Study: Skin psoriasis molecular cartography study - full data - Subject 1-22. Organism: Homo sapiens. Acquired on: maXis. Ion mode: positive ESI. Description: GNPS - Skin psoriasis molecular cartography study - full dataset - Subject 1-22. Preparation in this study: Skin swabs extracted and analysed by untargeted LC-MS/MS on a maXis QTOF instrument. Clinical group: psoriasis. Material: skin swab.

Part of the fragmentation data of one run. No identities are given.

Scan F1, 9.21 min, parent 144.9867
mz:85.0395 int:82;
mz:103.9546 int:245;
mz:104.0467 int:430;
mz:121.9656 int:1000;
mz:131.9594 int:109

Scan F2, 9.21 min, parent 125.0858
mz:108.0825 int:26;
mz:125.0856 int:1000

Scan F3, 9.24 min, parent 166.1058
mz:108.9981 int:175;
mz:124.0861 int:1000;
mz:125.0874 int:222;
mz:151.0087 int:133

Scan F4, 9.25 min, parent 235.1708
mz:86.0955 int:1000;
mz:190.0185 int:654

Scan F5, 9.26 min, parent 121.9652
mz:121.9693 int:970;
mz:122.0729 int:1000;
mz:122.0995 int:444

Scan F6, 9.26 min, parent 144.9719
mz:103.9562 int:184;
mz:104.0460 int:151;
mz:119.9736 int:69;
mz:121.9672 int:1000;
mz:131.9620 int:230

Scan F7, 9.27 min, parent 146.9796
mz:87.0198 int:167;
mz:104.0443 int:404;
mz:105.9607 int:169;
mz:123.9640 int:837;
mz:130.0238 int:80;
mz:146.9794 int:1000

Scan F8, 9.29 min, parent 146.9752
mz:103.0555 int:230;
mz:104.0478 int:438;
mz:105.0453 int:86;
mz:105.9537 int:358;
mz:122.9634 int:326;
mz:123.9656 int:1000;
mz:130.0255 int:364

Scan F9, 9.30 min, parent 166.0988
mz:84.0436 int:18;
mz:120.0800 int:27;
mz:124.0859 int:240;
mz:125.0662 int:48;
mz:148.0816 int:56;
mz:151.0119 int:42;
mz:166.0974 int:1000

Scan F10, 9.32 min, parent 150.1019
mz:149.0811 int:310;
mz:149.0983 int:204;
mz:150.0642 int:44;
mz:150.1000 int:1000

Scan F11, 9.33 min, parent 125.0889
mz:124.0353 int:33;
mz:124.0863 int:1000;
mz:124.1196 int:12;
mz:125.0864 int:228

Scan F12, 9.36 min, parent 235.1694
mz:86.0989 int:661;
mz:104.0127 int:615;
mz:148.0039 int:1000;
mz:148.0302 int:723;
mz:148.1185 int:508

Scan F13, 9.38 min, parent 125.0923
mz:107.0581 int:1000

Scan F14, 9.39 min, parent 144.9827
mz:103.9534 int:49;
mz:104.0441 int:196;
mz:121.9663 int:1000;
mz:122.9627 int:57;
mz:123.9694 int:100;
mz:131.9602 int:125;
mz:144.9834 int:696

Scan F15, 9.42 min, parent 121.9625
mz:121.0583 int:271;
mz:121.9645 int:1000;
mz:122.0628 int:66

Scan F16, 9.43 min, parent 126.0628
mz:125.0858 int:640;
mz:126.0655 int:1000;
mz:126.0881 int:125;
mz:126.1549 int:21

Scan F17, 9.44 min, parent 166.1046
mz:124.0871 int:1000;
mz:125.0663 int:112;
mz:125.0904 int:93

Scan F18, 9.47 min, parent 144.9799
mz:85.0416 int:104;
mz:103.9541 int:54;
mz:104.0456 int:107;
mz:121.9664 int:1000;
mz:131.9632 int:98

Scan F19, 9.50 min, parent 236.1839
mz:105.0014 int:768;
mz:151.0755 int:232;
mz:168.0387 int:420;
mz:190.1608 int:1000;
mz:191.0134 int:739;
mz:193.1088 int:551

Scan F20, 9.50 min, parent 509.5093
mz:158.9648 int:271;
mz:168.0327 int:125;
mz:226.2126 int:264;
mz:243.2432 int:281;
mz:254.2477 int:294;
mz:255.2539 int:238;
mz:272.2801 int:162;
mz:281.2875 int:132;
mz:282.2775 int:337;
mz:299.3045 int:238;
mz:309.3244 int:205;
mz:362.0097 int:92;
mz:382.9626 int:155;
mz:383.1741 int:132;
mz:419.9268 int:125;
mz:447.2347 int:46;
mz:447.4135 int:178;
mz:468.9822 int:165;
mz:505.9927 int:125;
mz:509.5043 int:1000

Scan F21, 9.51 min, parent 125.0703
mz:83.0616 int:1000

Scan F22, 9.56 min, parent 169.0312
mz:151.0140 int:505;
mz:152.0050 int:432;
mz:153.0105 int:132;
mz:169.0341 int:1000

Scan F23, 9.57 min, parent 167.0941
mz:124.0854 int:746;
mz:125.0649 int:180;
mz:125.0871 int:632;
mz:150.0596 int:219;
mz:151.0092 int:254;
mz:167.0969 int:1000

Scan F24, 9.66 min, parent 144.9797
mz:85.0422 int:106;
mz:121.9655 int:1000;
mz:122.9745 int:91;
mz:131.9598 int:121;
mz:144.9832 int:380

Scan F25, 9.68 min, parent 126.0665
mz:83.0602 int:27;
mz:108.0582 int:66;
mz:126.0662 int:1000

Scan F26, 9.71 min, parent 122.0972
mz:94.0647 int:723;
mz:122.0950 int:1000

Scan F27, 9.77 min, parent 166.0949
mz:80.9522 int:36;
mz:124.0888 int:131;
mz:125.0822 int:39;
mz:149.0841 int:20;
mz:151.8710 int:10;
mz:166.0972 int:1000

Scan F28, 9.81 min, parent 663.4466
mz:175.1363 int:102;
mz:178.1669 int:76;
mz:213.9256 int:81;
mz:233.0292 int:73;
mz:308.1264 int:107;
mz:327.0813 int:376;
mz:328.2320 int:74;
mz:336.9872 int:85;
mz:364.1912 int:76;
mz:383.1341 int:575;
mz:384.1511 int:293;
mz:391.8686 int:90;
mz:439.2010 int:521;
mz:440.2028 int:151;
mz:440.2256 int:149;
mz:481.2573 int:80;
mz:495.2584 int:1000;
mz:496.2604 int:354;
mz:496.3009 int:115;
mz:497.2493 int:115;
mz:498.2686 int:86;
mz:551.3132 int:276;
mz:553.3516 int:107;
mz:607.3802 int:398;
mz:608.3940 int:110;
mz:608.8789 int:74;
mz:609.4006 int:130;
mz:663.4462 int:997

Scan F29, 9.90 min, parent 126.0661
mz:125.0321 int:103;
mz:125.0856 int:1000;
mz:126.0278 int:94;
mz:126.0665 int:667

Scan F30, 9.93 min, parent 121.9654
mz:121.9645 int:1000;
mz:122.0711 int:182;
mz:122.0953 int:342

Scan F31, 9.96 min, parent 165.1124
mz:124.0875 int:298;
mz:125.8436 int:57;
mz:147.0911 int:238;
mz:148.0890 int:185;
mz:165.1118 int:1000

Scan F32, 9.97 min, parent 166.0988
mz:80.9509 int:134;
mz:124.0844 int:198;
mz:125.0710 int:70;
mz:125.0908 int:92;
mz:148.0803 int:89;
mz:166.0967 int:1000

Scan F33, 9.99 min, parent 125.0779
mz:83.0639 int:1000

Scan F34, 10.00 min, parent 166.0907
mz:120.0798 int:61;
mz:124.0502 int:62;
mz:124.0852 int:1000;
mz:125.0712 int:82;
mz:125.0910 int:79;
mz:148.0857 int:110
